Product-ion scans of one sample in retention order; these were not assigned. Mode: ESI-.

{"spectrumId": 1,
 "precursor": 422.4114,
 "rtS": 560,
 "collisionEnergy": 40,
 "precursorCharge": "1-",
 "peak_mz": [78.9578,110.9840,167.0103,168.0140,185.0212,253.2170,254.2205,255.2231],
 "relInt": [12,8,10,3,2,28,100,4]}

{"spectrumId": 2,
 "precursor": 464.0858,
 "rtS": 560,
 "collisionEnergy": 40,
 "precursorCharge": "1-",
 "peak_mz": [78.9578,140.0104,196.0372,267.2329],
 "relInt": [11,4,8,100]}

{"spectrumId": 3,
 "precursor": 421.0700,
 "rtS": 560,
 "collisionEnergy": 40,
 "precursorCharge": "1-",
 "peak_mz": [78.9577,110.9839,167.0104,185.0213,253.2171],
 "relInt": [10,7,9,2,100]}

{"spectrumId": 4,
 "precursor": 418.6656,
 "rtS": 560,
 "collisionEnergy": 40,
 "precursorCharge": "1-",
 "peak_mz": [78.9577,110.9838,133.9136,217.9905,218.0168,251.2000,275.1146,334.9926],
 "relInt": [14,14,10,100,17,13,10,10]}

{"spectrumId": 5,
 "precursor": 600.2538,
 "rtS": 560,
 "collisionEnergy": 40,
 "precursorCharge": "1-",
 "peak_mz": [78.9577,112.9842,140.0108,152.9946,196.0369,217.7737,217.8032,224.8190,267.2326,268.2370,268.2660,291.8830,293.2064,464.2771,465.2856,515.3311,532.2644,556.2952,573.7332],
 "relInt": [21,6,4,12,13,3,3,4,100,15,3,2,3,56,4,3,15,3,2]}

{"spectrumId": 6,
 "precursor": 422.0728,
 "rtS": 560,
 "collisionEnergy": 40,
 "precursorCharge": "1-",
 "peak_mz": [78.9578,110.9840,167.0105,168.0141,185.0210,253.2173,254.2207,255.2239],
 "relInt": [30,19,16,2,4,100,89,2]}

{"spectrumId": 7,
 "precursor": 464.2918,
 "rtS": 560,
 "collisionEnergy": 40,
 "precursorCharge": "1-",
 "peak_mz": [78.9578,140.0107,196.0373,214.0482,267.2331,268.2363],
 "relInt": [13,5,10,2,100,3]}

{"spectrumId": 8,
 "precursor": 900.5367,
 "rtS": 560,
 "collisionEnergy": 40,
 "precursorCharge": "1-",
 "peak_mz": [78.9577,110.9837,154.0268,167.0101,210.0529,217.8610,217.8878,253.1864,253.2170,267.2328,268.2375,281.2483,421.2359,422.2423,478.2934,479.2981],
 "relInt": [21,5,3,6,8,8,6,3,66,95,2,30,46,2,100,5]}

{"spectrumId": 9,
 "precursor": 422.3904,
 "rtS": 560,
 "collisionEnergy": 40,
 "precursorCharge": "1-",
 "peak_mz": [78.9578,110.9840,167.0106,168.0138,185.0213,218.1834,253.2171,254.2207,255.2234],
 "relInt": [11,9,10,3,3,2,28,100,4]}

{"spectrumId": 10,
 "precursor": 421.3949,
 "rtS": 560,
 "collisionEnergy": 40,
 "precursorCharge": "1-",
 "peak_mz": [78.9578,110.9840,167.0105,185.0213,253.2174,254.2206],
 "relInt": [11,8,10,3,100,4]}

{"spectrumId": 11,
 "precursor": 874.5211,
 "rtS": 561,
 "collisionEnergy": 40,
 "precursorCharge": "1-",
 "peak_mz": [78.9578,110.9838,140.0105,167.0105,196.0373,253.2171,255.2328,256.2361,421.2358,452.2782,453.2814],
 "relInt": [19,3,5,5,10,47,100,2,33,80,3]}

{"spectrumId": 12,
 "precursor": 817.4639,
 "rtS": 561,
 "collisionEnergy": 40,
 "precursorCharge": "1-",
 "peak_mz": [66.0233,78.9579,89.8649,110.9838,167.0107,199.2043,224.8116,227.2010,253.2172,395.2202,421.2357,421.2923,491.1697,671.5815],
 "relInt": [7,23,6,8,14,7,11,95,100,57,63,7,7,7]}

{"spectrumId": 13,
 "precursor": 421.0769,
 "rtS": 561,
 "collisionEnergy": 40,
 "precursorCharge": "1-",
 "peak_mz": [78.9577,110.9839,167.0104,185.0216,253.2171],
 "relInt": [11,8,10,2,100]}

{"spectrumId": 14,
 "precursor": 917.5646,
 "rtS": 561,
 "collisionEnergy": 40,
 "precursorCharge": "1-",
 "peak_mz": [78.9577,140.0106,152.9946,196.0371,214.0480,255.2326,256.2366,267.2327,268.2359,452.2779,453.2812,464.2775,465.2797],
 "relInt": [24,8,3,19,4,89,3,100,4,81,4,91,5]}

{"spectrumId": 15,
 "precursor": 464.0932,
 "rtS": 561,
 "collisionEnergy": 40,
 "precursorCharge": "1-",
 "peak_mz": [78.9578,140.0106,196.0372,214.0479,267.2328,268.2366],
 "relInt": [14,5,8,2,100,3]}

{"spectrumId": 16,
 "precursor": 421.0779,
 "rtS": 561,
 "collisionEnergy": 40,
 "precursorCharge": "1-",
 "peak_mz": [78.9578,110.9840,167.0104,168.0139,185.0215,218.8328,253.2171,254.2204],
 "relInt": [38,23,17,2,5,3,100,92]}

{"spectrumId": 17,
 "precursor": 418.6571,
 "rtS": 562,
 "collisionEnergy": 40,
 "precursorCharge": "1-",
 "peak_mz": [74.1040,78.9575,89.9568,110.9840,221.0931,221.1192,358.7837,380.9678],
 "relInt": [26,34,28,65,100,45,32,27]}

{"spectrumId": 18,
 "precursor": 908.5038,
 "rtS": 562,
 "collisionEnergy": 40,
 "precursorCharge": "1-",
 "peak_mz": [78.9577,110.9844,140.0110,152.9950,167.0102,196.0377,214.0479,253.2169,255.2319,256.2367,267.2326,268.2360,281.2492,421.2353,453.2826,454.2864,464.2012,464.2771,465.2820,908.5027],
 "relInt": [26,5,5,3,5,9,2,57,4,3,100,3,2,35,3,2,2,78,5,10]}

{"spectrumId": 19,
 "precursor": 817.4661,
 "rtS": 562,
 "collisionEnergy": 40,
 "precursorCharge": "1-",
 "peak_mz": [78.9577,110.9838,128.9594,149.0596,167.0095,224.8137,224.8354,227.2007,253.2172,395.2202,397.2433,421.2354,478.0472,630.2131],
 "relInt": [18,14,6,6,8,9,7,92,100,58,17,73,7,7]}

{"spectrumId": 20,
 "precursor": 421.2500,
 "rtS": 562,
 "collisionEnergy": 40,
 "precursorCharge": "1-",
 "peak_mz": [78.9578,110.9840,167.0104,185.0214,253.2172,254.2205],
 "relInt": [12,9,10,2,100,2]}

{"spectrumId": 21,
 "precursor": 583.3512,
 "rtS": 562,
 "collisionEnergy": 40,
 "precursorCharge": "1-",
 "peak_mz": [78.9578,96.9682,152.9947,174.9546,217.7706,267.2328,268.2357,287.0798,555.3186,583.3519],
 "relInt": [21,2,18,2,3,100,5,3,5,40]}

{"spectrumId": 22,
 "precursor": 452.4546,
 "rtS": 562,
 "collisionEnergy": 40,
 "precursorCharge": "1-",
 "peak_mz": [78.9578,140.0107,196.0372,255.2329,256.2359],
 "relInt": [15,5,9,100,4]}

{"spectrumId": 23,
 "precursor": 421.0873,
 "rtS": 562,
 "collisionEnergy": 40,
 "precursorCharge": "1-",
 "peak_mz": [78.9577,110.9839,167.0105,185.0210,217.8736,253.2171],
 "relInt": [10,8,10,2,3,100]}

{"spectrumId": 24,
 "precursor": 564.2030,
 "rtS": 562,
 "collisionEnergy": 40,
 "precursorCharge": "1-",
 "peak_mz": [78.9578,96.9684,99.9243,114.9479,115.9194,141.9587,152.9947,178.8830,179.8910,196.8943,208.0365,218.8232,267.2328,296.0895,421.2367,464.2772,528.1827,546.1938,564.2051],
 "relInt": [37,3,4,2,4,3,38,5,4,8,2,3,100,4,2,5,3,2,17]}

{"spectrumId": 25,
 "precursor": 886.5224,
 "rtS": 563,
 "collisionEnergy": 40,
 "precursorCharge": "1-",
 "peak_mz": [78.9577,110.9840,140.0105,152.9947,167.0103,196.0372,218.1042,253.2169,267.2326,268.2362,421.2353,464.2773,465.2782],
 "relInt": [20,3,4,2,4,9,5,40,100,2,31,87,3]}

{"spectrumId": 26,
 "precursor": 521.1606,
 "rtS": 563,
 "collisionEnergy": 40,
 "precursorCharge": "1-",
 "peak_mz": [57.9060,78.9578,99.9244,100.9323,110.9839,112.9843,115.9194,116.9273,140.0101,152.9946,163.8950,164.9042,164.9945,178.8834,179.8911,180.8992,180.9718,193.9069,194.9149,196.0370,196.8940,236.9242,248.9281,248.9596,249.9334,253.2171,255.2326,256.2362,266.9372,267.2320,268.2357,409.1682,452.2792,453.2810,503.1512,521.1611],
 "relInt": [3,73,14,5,10,19,20,15,3,7,3,7,2,25,32,13,2,39,19,6,32,2,2,7,4,5,25,53,4,3,4,4,3,53,3,100]}

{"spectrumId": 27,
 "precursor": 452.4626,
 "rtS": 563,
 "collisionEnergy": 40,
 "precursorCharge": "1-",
 "peak_mz": [78.9577,140.0105,196.0372,255.2328,256.2358],
 "relInt": [14,5,8,100,5]}

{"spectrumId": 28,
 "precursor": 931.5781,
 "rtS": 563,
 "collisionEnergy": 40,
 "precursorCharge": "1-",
 "peak_mz": [78.9577,140.0106,196.0370,214.0473,253.2168,255.2325,255.2631,256.2348,267.2328,268.2360,281.2108,281.2481,282.2516,421.2366,452.2775,453.2827,464.2794,465.2805,466.2837,478.2925,479.2971],
 "relInt": [18,6,7,4,8,74,2,3,18,10,2,100,4,6,60,4,6,6,6,64,4]}

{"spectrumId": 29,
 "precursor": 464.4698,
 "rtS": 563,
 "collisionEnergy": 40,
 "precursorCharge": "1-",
 "peak_mz": [78.9578,140.0106,196.0372,214.0479,217.9497,267.2329,268.2359],
 "relInt": [15,4,8,2,2,100,6]}

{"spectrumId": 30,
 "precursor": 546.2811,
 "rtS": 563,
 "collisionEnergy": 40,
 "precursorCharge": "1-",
 "peak_mz": [78.9576,140.0106,152.9946,217.9329,217.9743,223.7785,253.2171,267.2325,268.2362,281.2482,282.2496,478.2929,546.2855],
 "relInt": [16,2,12,5,2,3,12,18,8,100,2,52,7]}

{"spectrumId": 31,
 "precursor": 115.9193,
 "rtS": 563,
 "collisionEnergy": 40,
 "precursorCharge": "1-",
 "peak_mz": [99.9245,100.9248,115.9196],
 "relInt": [31,2,100]}

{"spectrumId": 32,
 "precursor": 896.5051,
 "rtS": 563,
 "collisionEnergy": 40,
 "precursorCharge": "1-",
 "peak_mz": [78.9577,110.9840,140.0106,152.9952,167.0106,196.0373,214.0475,253.2168,254.2213,255.2325,256.2355,421.2355,452.2777,453.2820,896.5027],
 "relInt": [29,6,6,2,7,9,2,64,3,100,2,40,82,3,8]}

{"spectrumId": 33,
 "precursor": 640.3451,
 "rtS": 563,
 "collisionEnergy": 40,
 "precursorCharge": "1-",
 "peak_mz": [78.9578,96.9682,115.9194,140.0109,152.9946,196.0372,214.0483,267.2333,268.0579,281.2481,281.2836,282.2516,284.9727,478.2930,479.2984,640.3464],
 "relInt": [25,2,3,7,18,10,2,3,3,100,3,5,2,40,2,38]}

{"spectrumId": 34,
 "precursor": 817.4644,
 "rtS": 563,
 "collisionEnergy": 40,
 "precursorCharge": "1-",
 "peak_mz": [61.9122,78.9577,90.0034,110.9842,152.9950,167.0102,179.0968,185.0206,227.2011,253.2169,309.3228,395.2189,397.2438,421.2354],
 "relInt": [5,28,6,13,6,15,7,8,99,100,6,63,9,80]}

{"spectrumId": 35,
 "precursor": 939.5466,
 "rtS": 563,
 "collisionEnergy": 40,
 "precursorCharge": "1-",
 "peak_mz": [78.9577,140.0106,152.9949,196.0371,255.2326,255.2633,256.2369,267.2325,268.2345,452.2775,452.3469,453.2819,464.2769,465.2842,495.2775,939.5513],
 "relInt": [31,9,5,15,85,3,3,100,5,59,3,4,62,3,4,11]}

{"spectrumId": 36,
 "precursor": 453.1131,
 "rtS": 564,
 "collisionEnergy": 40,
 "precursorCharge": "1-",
 "peak_mz": [78.9577,140.0106,152.9947,196.0371,255.2329,256.2361],
 "relInt": [13,6,2,11,100,50]}

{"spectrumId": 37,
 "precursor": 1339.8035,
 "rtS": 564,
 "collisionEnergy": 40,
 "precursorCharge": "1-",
 "peak_mz": [94.1158,148.9388,177.1644,201.8298,224.8175,253.2171,255.2330,267.2321,283.9982,288.9875,333.7450,338.8008,421.2354,452.2783,464.2777,517.9822],
 "relInt": [9,10,12,11,16,58,98,100,11,11,12,12,43,99,90,12]}

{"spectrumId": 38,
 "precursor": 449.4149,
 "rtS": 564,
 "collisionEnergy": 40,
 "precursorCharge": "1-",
 "peak_mz": [50.0290,78.9577,140.0107,196.0373,218.7908,218.8115,218.8318,253.2169,281.2492],
 "relInt": [2,16,2,8,3,5,3,100,2]}

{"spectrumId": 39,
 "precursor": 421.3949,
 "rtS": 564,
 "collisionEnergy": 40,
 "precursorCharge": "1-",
 "peak_mz": [78.9578,110.9840,167.0103,185.0211,253.2172,254.2201],
 "relInt": [10,7,10,2,100,5]}

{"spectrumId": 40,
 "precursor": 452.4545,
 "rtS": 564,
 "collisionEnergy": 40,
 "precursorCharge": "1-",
 "peak_mz": [78.9578,140.0106,196.0371,255.2328,256.2360],
 "relInt": [14,5,9,100,7]}

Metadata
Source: Edwardsiella tarda
MS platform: Agilent 6470A
Preparation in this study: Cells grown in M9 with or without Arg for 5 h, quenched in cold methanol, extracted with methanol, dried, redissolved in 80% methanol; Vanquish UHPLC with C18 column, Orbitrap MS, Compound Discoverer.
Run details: material: Bacterial cells; treatment: control (no arginine); medium: M9 minimal medium; time: 5 h; strain: ATCC 15947
Study: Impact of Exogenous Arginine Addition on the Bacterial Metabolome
